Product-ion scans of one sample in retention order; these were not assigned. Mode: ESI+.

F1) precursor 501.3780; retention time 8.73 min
strong [15-100%]: 409.3117 / 483.3443 / 391.2994 / 121.1012 / 410.3137 / 261.2190 / 484.3482 / 93.0710 / 487.3438 / 259.2068 / 427.3164 / 139.1113 / 109.1009 / 107.0876 / 159.1193 / 95.0872 / 311.2383 / 161.1334
weak [0-15%]: 173.1348 / 333.2442 / 241.1902 / 445.3243 / 135.1172 / 403.2784 / 133.1049 / 465.3395 / 131.0859 / 262.2249

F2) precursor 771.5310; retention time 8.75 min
strong [15-100%]: 609.4508 / 610.4539
weak [0-15%]: 611.4593 / 591.4392 / 753.4919 / 735.4828 / 517.4033

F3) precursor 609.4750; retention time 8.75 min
strong [15-100%]: 591.4385 / 355.0693 / 517.4018 / 592.4439 / 535.4128 / 356.0707 / 518.4080 / 257.1906 / 335.2581 / 467.3725
weak [0-15%]: 281.0516 / 331.2231 / 539.3726 / 536.4159 / 221.0845 / 357.0692 / 593.4531 / 468.3728 / 573.4255 / 593.2359 / 499.3949 / 275.2014 / 351.2676 / 553.4269 / 527.3673 / 497.3602 / 461.3348 / 159.1178

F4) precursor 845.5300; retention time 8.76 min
strong [15-100%]: 184.0736 / 759.4307 / 799.4575 / 719.3991 / 827.4901 / 800.4674 / 760.4308 / 758.4553 / 720.3975 / 828.4764 / 718.4206 / 828.5124
weak [0-15%]: 812.5378 / 757.4471 / 775.4539 / 776.4533 / 829.4896 / 801.4652 / 717.4083 / 794.5365 / 721.4067 / 787.4544 / 585.4492 / 678.3968 / 813.5468 / 535.2786 / 761.4412

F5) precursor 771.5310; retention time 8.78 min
strong [15-100%]: 609.4510 / 610.4534
weak [0-15%]: 611.4596 / 591.4426 / 753.4897 / 595.4725 / 612.4609 / 592.4451 / 735.4827

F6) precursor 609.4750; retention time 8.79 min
strong [15-100%]: 591.4411 / 355.0699 / 517.4048 / 592.4423 / 535.4132 / 221.0847 / 335.2575 / 356.0714 / 518.4048 / 467.3724 / 357.0722 / 281.0537 / 257.1913 / 593.4532
weak [0-15%]: 536.4170 / 275.1986 / 468.3652 / 539.3650 / 468.3825 / 351.2601 / 135.1177 / 555.4188 / 415.0372 / 449.3372 / 540.3774 / 331.2278 / 121.1034 / 109.1045

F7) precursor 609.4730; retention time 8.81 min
strong [15-100%]: 355.0700 / 356.0710 / 591.4423 / 257.1923 / 221.0869 / 467.3727 / 281.0506 / 335.2562 / 357.0685
weak [0-15%]: 517.4005 / 592.4442 / 331.2255 / 591.3907 / 468.3707 / 400.9864 / 159.1187 / 239.1760 / 267.0020 / 591.2601 / 535.4125 / 258.1949 / 593.4524 / 147.0651 / 536.4103 / 275.2011 / 469.3934 / 468.3923 / 351.2598

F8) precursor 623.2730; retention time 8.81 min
strong [15-100%]: 605.2385 / 607.4349 / 606.2404 / 609.4485 / 545.2167 / 608.4396 / 563.2220
weak [0-15%]: 335.2584 / 573.2101 / 349.2391 / 607.2465 / 546.2216 / 564.2300 / 481.3815 / 562.2191 / 275.2002 / 259.2029 / 273.1842 / 347.2176 / 219.1762 / 291.1952 / 333.2473 / 95.0855 / 574.2194 / 605.4189 / 606.4224 / 515.3860 / 553.3939

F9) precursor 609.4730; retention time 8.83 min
strong [15-100%]: 355.0705 / 356.0724 / 221.0859 / 591.4385 / 281.0479 / 257.1907 / 275.2006
weak [0-15%]: 357.0692 / 335.2594 / 517.4103 / 467.3753 / 331.2275 / 591.2562 / 468.3618 / 527.3665 / 415.0303 / 468.3842 / 281.0666 / 222.0838 / 593.4438 / 145.0983 / 592.4422 / 337.2656 / 347.2227 / 133.1047 / 576.4053 / 371.1002 / 571.3563

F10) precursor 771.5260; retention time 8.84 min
strong [15-100%]: 609.4509 / 613.4471 / 631.4590 / 610.4550 / 184.0725 / 754.4655 / 611.4630 / 614.4534 / 632.4552
weak [0-15%]: 335.2568 / 521.4207 / 612.4674 / 755.4766 / 753.4833 / 277.1819 / 351.2159 / 337.2664 / 595.4686 / 736.4653 / 313.2734 / 257.1893 / 615.4484 / 735.4819 / 592.4423 / 614.4274 / 331.2252 / 756.5630 / 284.3310

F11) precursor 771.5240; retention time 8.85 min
strong [15-100%]: 613.4455 / 609.4521 / 631.4545 / 614.4496 / 610.4575 / 184.0740 / 754.4656 / 632.4595 / 277.1796 / 611.4493 / 755.4664
weak [0-15%]: 753.4904 / 335.2552 / 612.4698 / 611.4763 / 615.4532 / 257.1874 / 735.4884 / 337.2697 / 351.2146 / 756.5569 / 284.3291 / 633.4620 / 591.4352 / 736.4805 / 752.4823 / 336.2577 / 521.4215

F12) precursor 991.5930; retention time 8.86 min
strong [15-100%]: 489.2275 / 105.0706 / 571.4320

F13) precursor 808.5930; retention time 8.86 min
strong [15-100%]: 184.0739 / 790.5594 / 794.5297 / 690.4706 / 791.5601
weak [0-15%]: 772.5438 / 650.4365 / 792.5146 / 691.4746 / 773.5473 / 185.0762 / 793.5239 / 651.4435 / 792.5688 / 511.2074

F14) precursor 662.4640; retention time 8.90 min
strong [15-100%]: 184.0741
weak [0-15%]: 185.0761

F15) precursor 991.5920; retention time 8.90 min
strong [15-100%]: 991.5584
weak [0-15%]: 991.6501 / 990.5404 / 991.4508 / 991.7184

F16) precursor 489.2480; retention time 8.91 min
strong [15-100%]: 339.2898 / 105.0707 / 475.2831 / 155.0120 / 109.1008 / 119.0502
weak [0-15%]: 184.0756 / 211.0329 / 471.3514 / 155.1085 / 106.0756 / 252.8842 / 189.0901 / 135.1168 / 112.0770 / 83.0840 / 339.2627 / 133.0874 / 410.1275 / 119.0889 / 129.0551 / 379.2981 / 121.1002 / 81.0675 / 137.1316 / 239.1460 / 397.3039 / 416.3234

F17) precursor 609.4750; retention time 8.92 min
strong [15-100%]: 355.0704 / 257.1899 / 335.2578 / 356.0684 / 331.2282 / 221.0853 / 275.1989 / 591.4402 / 281.0508
weak [0-15%]: 159.1176 / 592.4448 / 145.1016 / 258.1917 / 357.0735 / 239.1856 / 259.2022 / 121.1009 / 415.0377 / 336.2652 / 239.1727 / 400.9867 / 517.4080 / 161.1344 / 119.0844 / 107.0836 / 131.0867 / 593.4555 / 276.2012

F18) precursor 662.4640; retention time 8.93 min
strong [15-100%]: 184.0741
weak [0-15%]: 525.4139 / 185.0776

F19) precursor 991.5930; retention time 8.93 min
strong [15-100%]: 991.5581
weak [0-15%]: 990.5457 / 991.6649 / 990.6113

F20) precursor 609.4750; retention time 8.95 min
strong [15-100%]: 355.0695 / 257.1900 / 335.2595 / 331.2270 / 356.0700 / 591.4391 / 275.1996 / 221.0836 / 145.1027 / 239.1789 / 159.1177 / 281.0526 / 592.4421 / 135.1171 / 357.0698 / 95.0867 / 336.2599 / 259.2045
weak [0-15%]: 258.1943 / 173.1320 / 161.1336 / 517.4030 / 109.1025 / 333.2431 / 313.2160 / 107.0875 / 121.1010 / 229.1987

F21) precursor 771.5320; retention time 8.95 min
strong [15-100%]: 609.4513 / 610.4551 / 335.2589 / 257.1899 / 611.4598
weak [0-15%]: 331.2254 / 184.0741 / 753.4948 / 336.2618 / 159.1181 / 735.4774 / 239.1789 / 591.4398 / 612.4638 / 258.1927 / 754.4939 / 333.2412 / 259.2036 / 173.1322 / 145.1013 / 717.4725 / 261.2217 / 349.2397 / 332.2285

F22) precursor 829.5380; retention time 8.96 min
strong [15-100%]: 184.0744 / 812.5411
weak [0-15%]: 794.5319 / 795.5400 / 810.5240 / 811.5287 / 813.5382

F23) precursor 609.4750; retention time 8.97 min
strong [15-100%]: 355.0699 / 257.1903 / 335.2577 / 331.2282 / 356.0698 / 591.4366 / 221.0861 / 275.2002 / 357.0663 / 281.0503 / 239.1796 / 145.1005 / 336.2627
weak [0-15%]: 159.1171 / 332.2338 / 592.4417 / 337.2673 / 592.2631 / 261.2245 / 333.2441 / 95.0862 / 591.2537 / 121.1017 / 517.4011 / 258.1924 / 241.1868 / 131.0865 / 171.1176

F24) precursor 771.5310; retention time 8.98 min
strong [15-100%]: 609.4510 / 610.4544 / 257.1909 / 611.4634 / 335.2580 / 184.0739
weak [0-15%]: 331.2253 / 753.4892 / 612.4651 / 159.1168 / 336.2600 / 258.1947 / 239.1797 / 591.4441 / 754.4937 / 735.4772 / 651.4596 / 333.2407 / 332.2263 / 145.1017 / 259.2058

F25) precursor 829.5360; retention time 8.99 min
strong [15-100%]: 184.0732 / 812.5460
weak [0-15%]: 794.5342 / 813.5328 / 573.4887 / 810.5250 / 795.5360 / 811.5258 / 185.0766 / 796.5352 / 814.5577

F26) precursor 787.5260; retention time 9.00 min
strong [15-100%]: 607.4360 / 608.4393 / 335.2583 / 347.2221 / 625.4467 / 273.1850 / 626.4494
weak [0-15%]: 609.4442 / 627.4556 / 348.2239 / 336.2617 / 184.0735 / 274.1884 / 227.1264 / 349.2368 / 770.5342 / 275.2000 / 365.2309 / 255.1736 / 217.1581

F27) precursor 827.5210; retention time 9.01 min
strong [15-100%]: 184.0743 / 810.5245
weak [0-15%]: 794.5291 / 812.5387 / 519.2919 / 811.5343

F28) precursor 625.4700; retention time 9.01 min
strong [15-100%]: 607.4348 / 609.4518 / 335.2588 / 273.1855 / 347.2230 / 608.4384 / 610.4539 / 275.2001 / 349.2368 / 336.2622
weak [0-15%]: 274.1900 / 227.1293 / 348.2251 / 145.1010 / 217.1591 / 255.1751 / 291.1950 / 333.2436 / 147.0808 / 257.1893 / 555.4080 / 157.1010 / 331.2255 / 107.0858 / 261.2232 / 611.4580 / 131.0860 / 159.1198

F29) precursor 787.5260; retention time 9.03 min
strong [15-100%]: 607.4357 / 347.2229 / 273.1862 / 625.4460 / 608.4398 / 335.2587 / 626.4498
weak [0-15%]: 609.4456 / 348.2247 / 627.4576 / 336.2608 / 274.1892 / 184.0744 / 227.1286 / 255.1752 / 275.1997 / 349.2315 / 145.1022 / 147.0815 / 217.1585 / 770.5278 / 610.4512 / 769.4874 / 333.2434 / 291.1968

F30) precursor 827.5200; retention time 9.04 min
strong [15-100%]: 184.0741 / 810.5251
weak [0-15%]: 811.5253 / 795.5349 / 794.5450 / 812.5355

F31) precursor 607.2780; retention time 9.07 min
strong [15-100%]: 355.0699 / 356.0710 / 588.4727 / 221.0866 / 281.0526 / 547.2339 / 593.4548 / 257.1866
weak [0-15%]: 273.1833 / 579.2592 / 314.2769 / 415.0396 / 335.2600 / 313.2745 / 591.4397 / 467.3748 / 275.2022 / 350.2399 / 331.2261 / 260.2072 / 291.1936 / 548.2377 / 147.0829 / 537.4337 / 489.0554

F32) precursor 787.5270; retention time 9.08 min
strong [15-100%]: 607.4344 / 608.4364 / 335.2580 / 625.4453 / 184.0728 / 347.2211 / 273.1848 / 770.5294 / 609.4433 / 626.4481
weak [0-15%]: 752.5168 / 627.4526 / 771.5338 / 348.2240 / 336.2625 / 787.5385 / 365.2324 / 255.1730 / 753.5195 / 772.5462 / 274.1894 / 227.1271 / 700.4945 / 349.2387 / 769.5107 / 217.1610 / 291.1952 / 628.4643

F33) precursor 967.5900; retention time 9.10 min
strong [15-100%]: 625.4401 / 335.2584 / 184.0727 / 365.2281

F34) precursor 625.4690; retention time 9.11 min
strong [15-100%]: 607.4343 / 335.2576 / 273.1844 / 608.4392 / 347.2200 / 609.4474 / 336.2607 / 275.2027 / 348.2263
weak [0-15%]: 274.1908 / 217.1559 / 291.1935 / 147.0824 / 610.4581 / 453.3581 / 255.1736 / 349.2363 / 365.2340 / 337.2670 / 145.1039 / 171.1094 / 131.0841 / 261.2234 / 333.2422 / 183.1178 / 119.0866 / 121.1028 / 292.2021

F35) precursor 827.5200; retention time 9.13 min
strong [15-100%]: 184.0739
weak [0-15%]: 810.5187 / 794.5352 / 811.5252 / 185.0764 / 812.5419 / 519.2959 / 796.5422

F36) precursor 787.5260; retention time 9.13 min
strong [15-100%]: 607.4341 / 184.0738 / 608.4395 / 347.2221 / 335.2573 / 273.1848 / 770.5297 / 625.4455 / 752.5203 / 626.4467 / 771.5325 / 609.4438
weak [0-15%]: 753.5209 / 348.2248 / 336.2624 / 769.5010 / 627.4555 / 274.1888 / 365.2337 / 772.5371 / 217.1586 / 227.1291 / 505.3509 / 255.1754 / 291.1938 / 275.2014 / 610.4388 / 349.2354

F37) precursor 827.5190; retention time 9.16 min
strong [15-100%]: 184.0740
weak [0-15%]: 810.5304 / 811.5240 / 794.5224 / 812.5431

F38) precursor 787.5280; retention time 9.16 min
strong [15-100%]: 184.0742 / 770.5299 / 607.4357 / 752.5206 / 771.5359 / 347.2210 / 753.5255 / 273.1842 / 608.4382 / 335.2581 / 625.4445 / 609.4454
weak [0-15%]: 626.4476 / 772.5336 / 627.4579 / 768.5166 / 348.2232 / 336.2594 / 769.4911 / 274.1892 / 754.5275 / 185.0767 / 349.2343 / 610.4576 / 735.4816 / 255.1732 / 275.1993 / 227.1290

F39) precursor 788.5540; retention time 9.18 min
strong [15-100%]: 184.0739 / 770.5286 / 752.5200 / 771.5301 / 753.5171 / 607.4338 / 608.4374 / 625.4453 / 609.4454 / 273.1844 / 335.2573 / 626.4469 / 347.2210
weak [0-15%]: 772.5388 / 769.5110 / 627.4614 / 185.0774 / 336.2602 / 610.4500 / 754.5134 / 333.2419 / 351.2467 / 274.1919 / 611.4691 / 735.4778 / 348.2228 / 349.2271 / 227.1274

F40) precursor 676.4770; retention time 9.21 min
strong [15-100%]: 184.0740
weak [0-15%]: 185.0779

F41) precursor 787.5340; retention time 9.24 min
strong [15-100%]: 184.0743 / 770.5291 / 787.5320 / 752.5207 / 768.5163 / 771.5328 / 769.5184 / 753.5211 / 607.4365
weak [0-15%]: 609.4502 / 625.4436 / 335.2589 / 772.5432 / 273.1852 / 627.4594 / 185.0773 / 347.2233 / 608.4420 / 626.4494 / 333.2419 / 735.4833 / 754.5345 / 351.2546 / 336.2618 / 610.4513 / 277.2180

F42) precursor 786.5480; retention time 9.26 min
strong [15-100%]: 184.0742 / 770.5284 / 768.5148 / 752.5186 / 769.5165 / 771.5319 / 607.4337 / 625.4419 / 335.2571
weak [0-15%]: 609.4518 / 626.4495 / 608.4366 / 347.2242 / 273.1854 / 627.4593 / 753.5013 / 185.0787 / 753.5382 / 772.5344 / 610.4535 / 333.2425 / 349.2355 / 275.1999 / 336.2615 / 351.2509

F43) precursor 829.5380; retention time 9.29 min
strong [15-100%]: 184.0740 / 814.5579
weak [0-15%]: 573.4866 / 815.5571 / 812.5447 / 185.0764 / 796.5472 / 794.5414 / 471.3682 / 780.5543 / 795.5372

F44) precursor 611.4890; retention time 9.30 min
strong [15-100%]: 335.2579 / 593.4543 / 259.2071 / 355.0703 / 356.0734 / 333.2438 / 357.0672 / 336.2616 / 519.4189 / 594.4572 / 537.4276 / 221.0850 / 261.2194 / 257.1897 / 147.1189 / 241.1967 / 159.1175 / 135.1163
weak [0-15%]: 260.2115 / 239.1807 / 281.0520 / 81.0707 / 95.0858 / 331.2260 / 161.1360 / 334.2450 / 520.4259 / 175.1471

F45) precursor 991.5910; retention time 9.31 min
strong [15-100%]: 973.5485 / 824.4520 / 864.4832 / 974.5499 / 740.3574 / 865.4819 / 825.4553 / 905.4916 / 975.5590 / 823.4488 / 866.4731 / 906.4916 / 741.3636 / 863.4754
weak [0-15%]: 945.5131 / 881.4863 / 853.4557 / 547.2384 / 904.5190 / 946.5146 / 826.4465 / 681.3411 / 976.5609 / 742.3525 / 809.4301 / 882.4804 / 907.4836 / 826.4766

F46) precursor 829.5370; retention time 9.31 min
strong [15-100%]: 184.0739 / 814.5583
weak [0-15%]: 796.5515 / 185.0770 / 812.5443 / 573.4875 / 815.5655 / 813.5486

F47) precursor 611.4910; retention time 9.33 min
strong [15-100%]: 335.2591 / 259.2068 / 593.4565 / 333.2435 / 355.0708 / 241.1948 / 594.4617 / 336.2613 / 356.0706 / 357.0714 / 261.2224 / 519.4185 / 537.4305 / 161.1338 / 260.2094
weak [0-15%]: 334.2478 / 147.1180 / 257.1904 / 173.1344 / 121.1019 / 520.4252 / 159.1192 / 337.2640 / 541.3891 / 133.1029 / 221.0849 / 595.4611 / 315.2308

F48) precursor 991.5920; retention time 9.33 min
strong [15-100%]: 973.5496 / 864.4828 / 824.4521 / 974.5529 / 865.4876 / 740.3564 / 905.4948 / 825.4579 / 866.4777 / 906.4920 / 975.5535 / 741.3633 / 823.4420 / 865.4488 / 945.5201
weak [0-15%]: 863.4746 / 853.4509 / 904.5221 / 946.5164 / 826.4589 / 881.4827 / 547.2361 / 854.4586 / 363.0892 / 742.3670 / 809.4265 / 903.5164 / 681.3444

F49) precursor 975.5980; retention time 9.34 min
strong [15-100%]: 957.5706 / 958.5771

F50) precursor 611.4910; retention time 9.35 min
strong [15-100%]: 335.2583 / 593.4557 / 259.2061 / 333.2431 / 594.4600 / 241.1959 / 519.4182 / 336.2626 / 147.1176 / 334.2457 / 261.2204 / 537.4276 / 161.1338
weak [0-15%]: 260.2096 / 257.1907 / 159.1167 / 520.4194 / 337.2762 / 355.0700 / 135.1174 / 595.4590 / 541.3884 / 133.1013 / 173.1339 / 175.1490 / 149.1331 / 121.1015 / 538.4331

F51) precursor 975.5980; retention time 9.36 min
strong [15-100%]: 975.5638
weak [0-15%]: 975.6616 / 974.5494 / 975.4761

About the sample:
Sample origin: Camellia sinensis
Material: green tea
Study: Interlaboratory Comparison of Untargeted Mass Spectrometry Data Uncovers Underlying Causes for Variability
